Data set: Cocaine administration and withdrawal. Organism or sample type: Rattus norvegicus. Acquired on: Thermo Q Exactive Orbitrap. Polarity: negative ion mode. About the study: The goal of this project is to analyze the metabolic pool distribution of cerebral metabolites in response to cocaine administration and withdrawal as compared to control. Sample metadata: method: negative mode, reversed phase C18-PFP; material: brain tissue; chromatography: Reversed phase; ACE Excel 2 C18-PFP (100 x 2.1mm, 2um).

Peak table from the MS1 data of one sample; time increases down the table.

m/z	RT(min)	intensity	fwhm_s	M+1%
172.1	1.89	1.1e6	2	9
171.2	1.89	9.1e4	2	-
218.1	1.89	5.4e4	2	-
345.1	1.89	4.5e4	2	23
369.2	1.92	7.6e4	3	22
549.2	1.92	4.3e4	2	36
164.1	1.92	5.9e5	2	11
368.2	1.93	3.9e4	3	-
274.0	1.94	2.5e5	2	12
217.0	1.95	9.7e4	2	12
434.2	1.95	3.8e4	2	19
266.0	1.97	6.5e4	2	17
680.3	2.00	5.9e4	3	33
345.1	2.00	8.8e4	2	14
694.6	2.00	7.4e4	2	17
313.1	2.03	5.5e4	2	17
173.0	2.04	1.2e5	2	11
235.1	2.04	1.5e5	2	11
518.2	2.05	4.1e5	2	24
258.0	2.05	1.5e5	2	13
777.1	2.05	5.2e4	2	44
754.1	2.05	4.9e4	2	49
680.3	2.07	4.9e4	2	38
188.0	2.10	5.9e5	2	12
326.1	2.10	1.3e5	3	16
514.9	2.10	8.7e4	2	23
144.0	2.10	7.5e4	2	14
376.8	2.10	5.7e4	2	23
875.0	2.13	1.5e5	2	37
518.3	2.13	1.1e5	2	28
683.0	2.13	5.5e4	2	34
645.0	2.13	5.2e4	3	20
356.2	2.13	2.9e6	2	17
194.1	2.13	5.2e4	2	21
208.1	2.14	2.7e6	2	13
712.8	2.14	1.5e6	2	35
564.9	2.14	8.6e5	2	25
564.1	2.14	1.4e5	2	-
751.8	2.14	4.9e4	2	34
417.1	2.15	4.6e5	2	26
207.2	2.15	3.0e5	3	-
722.0	2.15	1.8e5	2	37
416.2	2.15	1.7e5	2	-
395.2	2.15	7.5e4	2	24
365.1	2.15	3.3e5	2	21
573.9	2.15	1.4e5	2	32
412.0	2.16	2.6e5	2	31
559.8	2.16	1.2e5	1	24
568.9	2.16	9.4e4	2	28
549.2	2.16	7.9e4	2	28
203.1	2.17	2.2e6	2	12
407.0	2.17	6.4e5	2	30
544.1	2.17	4.6e5	2	28
500.3	2.17	5.1e4	2	30
272.1	2.17	1.2e5	2	11
427.2	2.17	1.1e5	2	22
429.2	2.17	8.0e4	3	29
633.3	2.17	6.7e4	2	52
340.1	2.17	5.3e4	2	20
518.2	2.18	4.2e4	2	-
722.9	2.18	3.9e4	2	70
222.1	2.19	4.9e4	2	20
258.1	2.19	4.0e4	2	17
356.1	2.22	3.8e5	2	18
712.9	2.22	9.7e4	2	51
249.1	2.26	2.7e5	2	16
498.9	2.26	8.1e4	2	29
176.0	2.27	6.6e4	3	12
701.6	2.28	1.4e5	2	22
194.1	2.29	5.1e5	2	11
389.0	2.29	3.9e4	2	19
815.7	2.31	4.7e4	1	28
122.0	2.35	4.5e4	2	9
389.1	2.39	4.3e4	2	20
444.1	2.39	7.2e4	2	29
354.1	2.39	4.7e4	2	22
851.2	2.42	5.4e4	2	51
322.2	2.42	5.1e4	2	16
224.0	2.43	4.9e4	2	-
231.1	2.44	7.4e4	2	18
380.1	2.50	7.5e4	2	24
822.4	2.53	4.5e4	2	-
823.2	2.53	4.5e4	2	15
309.1	2.57	6.6e4	2	14
414.1	2.60	2.1e5	3	25
858.2	2.63	8.6e4	2	32
225.2	2.63	5.3e4	22	17
389.1	2.63	3.6e5	2	20
422.1	2.67	6.2e4	6	34
424.1	2.69	3.8e4	5	28
814.9	2.72	1.1e5	3	48
446.1	2.72	8.0e4	2	22
414.1	2.73	5.0e5	2	22
828.8	2.73	6.6e4	2	37
187.0	2.74	1.1e5	2	10
400.2	2.76	5.4e5	2	24
800.9	2.76	1.8e5	2	39
823.1	2.76	4.0e4	2	54
739.2	2.83	1.2e5	2	25
396.3	2.88	1.5e5	2	-
336.0	2.88	6.4e4	2	15
819.0	2.88	5.9e4	3	56
422.1	2.88	3.9e4	2	-
618.1	2.88	3.9e4	2	65
198.0	2.89	4.7e6	2	10
200.0	2.89	1.5e6	2	12
396.9	2.89	1.2e6	2	29
398.9	2.89	7.0e5	2	24
471.2	2.89	1.6e5	2	21
419.1	2.89	1.2e5	2	23
821.0	2.89	7.6e4	2	68
823.0	2.89	6.6e4	2	38
421.1	2.89	6.4e4	2	-
620.2	2.89	5.5e4	2	42
820.0	2.89	5.3e4	3	-
736.1	2.91	1.1e5	2	31
738.1	2.91	4.2e4	2	-
443.9	2.91	4.1e4	2	33
360.1	2.92	5.1e5	5	20
537.1	2.92	1.2e5	2	22
245.1	2.92	3.2e5	2	14
605.9	2.92	1.6e5	2	32
898.0	2.92	7.7e4	3	51
607.9	2.92	5.7e4	2	32
491.0	2.92	5.3e4	2	38
783.3	2.92	4.7e4	3	37
720.9	2.93	2.7e5	4	42
723.0	2.93	1.8e5	4	33
362.1	2.93	1.7e5	5	17
743.1	2.94	4.2e4	4	50
888.7	2.95	5.4e4	2	27
991.2	2.95	4.5e4	3	46
735.9	2.98	8.0e4	2	35
255.1	2.99	6.8e5	2	18
751.0	2.99	2.6e5	2	45
375.2	2.99	5.4e4	2	27
750.4	3.00	5.8e4	3	-
726.0	3.01	4.5e4	2	32
350.1	3.02	8.7e4	2	16
265.1	3.06	5.9e5	2	15
530.9	3.06	1.5e5	2	28
970.3	3.08	8.0e4	2	39
293.1	3.09	1.2e5	3	17
242.0	3.12	9.8e5	2	13
244.0	3.12	9.7e5	2	11
486.8	3.12	3.7e5	2	32
484.8	3.12	1.7e5	2	50
488.8	3.12	1.5e5	2	25
226.1	3.12	1.3e5	2	20
509.0	3.12	8.2e4	3	25
507.0	3.12	4.7e4	3	34
228.1	3.12	4.6e4	2	-
511.0	3.12	3.9e4	3	29
528.3	3.14	1.4e5	2	26
337.1	3.27	1.1e5	2	25
935.2	3.41	6.0e4	3	44
895.3	3.46	8.8e4	3	61
952.7	3.46	8.8e4	4	13
850.7	3.46	1.9e5	2	24
952.0	3.46	9.2e4	3	37
824.9	3.47	5.2e4	2	18
329.3	3.49	7.2e4	2	23
849.6	3.53	7.5e4	2	-
774.1	3.54	6.0e4	2	26
451.4	3.60	1.0e5	2	30
513.1	3.60	8.6e4	2	34
798.8	3.60	8.2e4	2	19
856.9	3.68	4.5e4	2	-
881.7	3.73	8.6e4	4	9
257.2	3.74	4.1e4	2	14
830.9	3.80	4.7e4	2	7
869.5	3.81	4.8e4	3	50
615.0	3.82	4.0e4	2	16
457.2	3.82	5.6e4	2	29
665.8	3.84	6.0e4	3	-
749.2	3.87	3.8e4	2	-
795.7	3.91	6.2e4	3	31
596.9	3.92	7.5e4	4	7
647.7	3.93	6.1e4	2	-
863.8	3.93	5.5e4	2	23
670.4	3.98	4.2e4	2	-
158.2	4.06	2.4e6	2	9
157.3	4.07	3.7e5	2	-
355.1	4.07	5.9e4	2	17
156.2	4.08	6.0e4	3	-
827.6	4.08	5.0e4	2	9
487.3	4.11	8.9e5	2	26
243.3	4.11	2.5e5	2	5
509.3	4.11	1.2e5	3	32
975.4	4.11	1.1e5	2	54
997.5	4.11	5.8e4	2	63
444.3	4.13	4.1e4	2	-
283.2	4.13	1.5e5	2	19
410.3	4.16	4.7e4	2	28
444.3	4.17	1.2e5	2	23
385.1	4.21	3.9e4	2	25
446.3	4.22	5.1e4	2	32
285.2	4.40	3.6e5	2	18
142.1	4.40	4.0e4	2	-
471.3	4.46	7.6e4	2	27
309.3	4.46	6.9e4	2	16
444.3	4.46	6.3e4	2	29
471.3	4.51	1.3e5	2	23
493.3	4.51	4.6e4	2	26
333.3	4.54	1.8e5	2	23
157.1	4.60	5.5e4	2	-
335.2	4.61	6.6e4	2	22
239.2	4.63	5.6e4	2	15
293.2	4.65	5.1e5	2	20
376.9	4.65	4.5e4	2	34
311.3	4.67	7.5e5	2	20
155.2	4.67	8.5e4	2	-
333.2	4.67	7.1e4	2	23
243.1	4.68	1.4e5	2	14
305.1	4.69	6.2e4	2	16
335.2	4.72	4.1e4	2	22
422.3	4.73	5.6e4	2	24
380.0	4.81	1.2e5	2	32
382.0	4.81	6.6e4	2	25
422.3	4.82	1.2e5	2	25
999.8	4.86	5.9e4	2	-
313.3	4.86	3.7e5	2	19
277.2	4.86	6.2e4	2	18
213.1	4.86	6.2e4	2	15
156.2	4.86	4.2e4	2	-
361.3	4.89	6.1e4	2	26
397.2	4.89	4.7e4	2	22
394.3	4.89	5.4e4	2	30
190.2	4.90	6.0e6	2	10
189.3	4.90	9.4e5	2	-
241.2	4.90	7.5e5	3	15
188.4	4.90	1.7e5	2	-
215.1	4.90	1.3e5	2	12
171.2	4.93	6.0e4	2	10
422.2	4.94	9.4e4	2	24
514.4	4.99	5.4e4	2	44
422.2	5.00	5.7e4	2	24
267.2	5.00	4.7e4	4	-
243.2	5.00	2.3e5	2	15
241.2	5.01	3.8e5	2	17
407.3	5.02	7.3e5	2	25
491.1	5.02	1.1e5	2	26
837.6	5.02	1.1e5	2	59
815.4	5.02	6.5e4	1	45
223.2	5.03	8.1e4	2	17
279.2	5.03	5.8e4	2	-
227.2	5.04	4.5e4	2	-
243.2	5.04	2.2e6	1	15
607.4	5.04	3.9e4	2	21
221.2	5.07	2.0e6	2	15
269.2	5.07	2.6e5	3	-
316.2	5.07	4.5e4	2	-
194.1	5.07	3.8e4	2	-
197.1	5.07	1.4e5	2	14
255.2	5.07	1.2e5	2	13
327.2	5.07	6.3e4	3	23
277.1	5.08	5.1e5	2	18
317.2	5.08	6.8e4	2	-
249.2	5.10	2.1e5	1	25
271.3	5.12	8.2e5	3	18
241.2	5.12	3.3e5	2	16
317.2	5.13	2.4e5	2	22
659.3	5.13	6.7e4	2	61
270.4	5.13	4.8e4	3	-
681.3	5.13	4.2e4	2	34
295.2	5.14	1.6e5	3	24
635.3	5.14	3.9e5	2	29
657.3	5.14	1.6e5	2	30
267.2	5.15	7.0e4	2	17
457.3	5.15	4.0e4	2	18
391.3	5.16	1.2e5	2	32
319.3	5.16	4.5e4	2	26
223.2	5.16	2.1e6	1	16
495.9	5.16	5.2e4	1	-
247.2	5.17	8.4e6	1	17
211.2	5.17	2.8e5	1	15
494.8	5.17	9.5e4	1	-
293.2	5.17	4.9e4	6	-
199.2	5.17	1.2e6	2	13
297.2	5.17	5.3e5	2	22
661.2	5.17	3.4e5	2	33
683.3	5.17	1.4e5	2	25
330.4	5.18	5.6e4	3	-
285.3	5.19	8.5e4	2	33
445.2	5.19	6.9e4	2	37
397.2	5.20	9.1e4	2	-
398.2	5.20	8.1e4	2	-
225.2	5.22	7.4e6	2	14
265.2	5.22	5.7e4	2	21
261.2	5.22	5.4e4	2	22
357.0	5.22	4.0e4	2	33
398.9	5.23	1.7e5	3	-
501.3	5.23	5.1e4	2	52
451.1	5.23	4.0e4	3	-
249.2	5.24	1.7e7	1	18
281.3	5.24	3.7e5	5	24
498.9	5.24	3.5e5	1	33
273.1	5.24	1.3e5	1	16
354.9	5.24	1.2e5	5	27
475.0	5.24	1.1e5	1	29
474.4	5.24	6.1e4	2	-
463.0	5.24	1.5e5	2	27
591.3	5.24	9.4e4	2	30
237.2	5.24	8.7e4	2	20
441.4	5.24	4.2e4	1	-
439.4	5.24	3.9e4	2	31
213.2	5.25	1.5e7	1	14
299.3	5.25	2.2e6	1	18
426.8	5.25	2.4e5	1	-
259.0	5.25	5.2e4	1	-
385.0	5.25	6.2e4	1	25
293.3	5.25	5.2e4	3	-
399.1	5.26	1.9e5	2	24
233.3	5.26	7.5e4	1	13
275.2	5.27	3.1e6	1	16
263.3	5.27	5.9e4	3	-
311.2	5.28	6.1e5	2	16
394.9	5.28	6.3e4	2	26
287.2	5.28	4.4e4	2	-
251.2	5.28	3.4e6	2	17
239.2	5.28	1.3e6	2	18
291.3	5.28	7.5e4	2	21
269.3	5.28	5.9e4	1	29
874.4	5.28	5.2e4	8	-
542.2	5.28	4.2e4	2	-
617.3	5.29	6.7e5	1	32
518.3	5.29	8.6e4	2	-
888.3	5.29	5.1e4	5	-
928.7	5.29	3.9e4	3	53
254.4	5.30	2.3e6	1	17
593.3	5.30	1.1e6	1	30
227.2	5.31	1.1e7	2	15
494.2	5.31	1.9e5	2	-
272.9	5.31	8.2e4	2	-
301.2	5.31	3.0e7	2	19
602.9	5.31	1.4e6	2	40
578.9	5.31	8.8e5	2	24
569.3	5.31	8.8e5	2	28
554.7	5.31	3.7e5	2	-
504.9	5.31	1.4e5	3	-
625.6	5.31	5.6e4	2	-
632.8	5.31	5.0e4	3	-
660.2	5.31	4.9e4	2	-
305.3	5.31	4.6e4	2	-
277.2	5.32	1.6e7	2	21
555.2	5.32	3.5e5	2	46
325.2	5.33	8.0e5	2	14
265.3	5.33	2.6e5	2	-
532.1	5.33	2.2e5	2	51
529.7	5.33	1.8e5	2	-
877.2	5.33	5.9e4	3	-
313.1	5.33	4.7e4	2	-
922.7	5.33	4.6e4	4	-
519.3	5.33	4.5e4	3	-
636.3	5.33	4.1e4	2	49
253.2	5.34	8.7e7	2	18
506.9	5.34	1.1e7	2	28
939.2	5.34	6.7e4	4	66
337.1	5.34	6.1e4	3	-
505.8	5.34	8.6e5	2	-
298.9	5.34	6.8e5	2	-
585.3	5.34	7.2e4	2	-
544.3	5.34	5.3e4	2	-
586.3	5.34	4.5e4	1	-
944.7	5.34	4.4e4	2	84
241.3	5.35	3.7e6	3	17
619.3	5.35	1.6e6	2	35
520.3	5.35	1.2e5	2	-
495.8	5.35	9.6e4	2	-
660.6	5.35	8.1e4	3	-
365.5	5.35	7.8e4	2	-
612.0	5.35	5.0e4	4	-
900.4	5.35	4.6e4	3	-
862.3	5.35	3.8e4	10	-
595.3	5.36	2.6e6	1	28
235.2	5.36	4.7e4	3	-
890.2	5.36	5.3e4	3	-
327.2	5.37	3.2e6	2	22
857.5	5.37	7.9e4	6	-
315.2	5.37	5.6e4	3	-
654.8	5.37	4.5e4	2	51
517.4	5.37	4.5e4	3	-
606.8	5.37	1.6e6	1	41
481.3	5.37	7.4e5	2	-
482.3	5.37	4.2e5	2	23
630.7	5.37	4.1e5	2	-
585.0	5.37	1.2e5	2	-
533.0	5.37	1.1e5	2	24
760.4	5.37	1.0e5	2	-
863.4	5.37	9.8e4	2	-
849.6	5.37	9.2e4	4	-
632.8	5.37	7.9e4	2	-
902.1	5.37	7.9e4	2	50
972.6	5.37	6.4e4	1	-
349.8	5.37	6.1e4	2	-
870.0	5.37	4.8e4	3	-
716.2	5.37	4.5e4	3	-
860.8	5.37	4.2e4	3	-
279.3	5.38	5.4e7	2	20
303.3	5.38	2.9e7	2	21
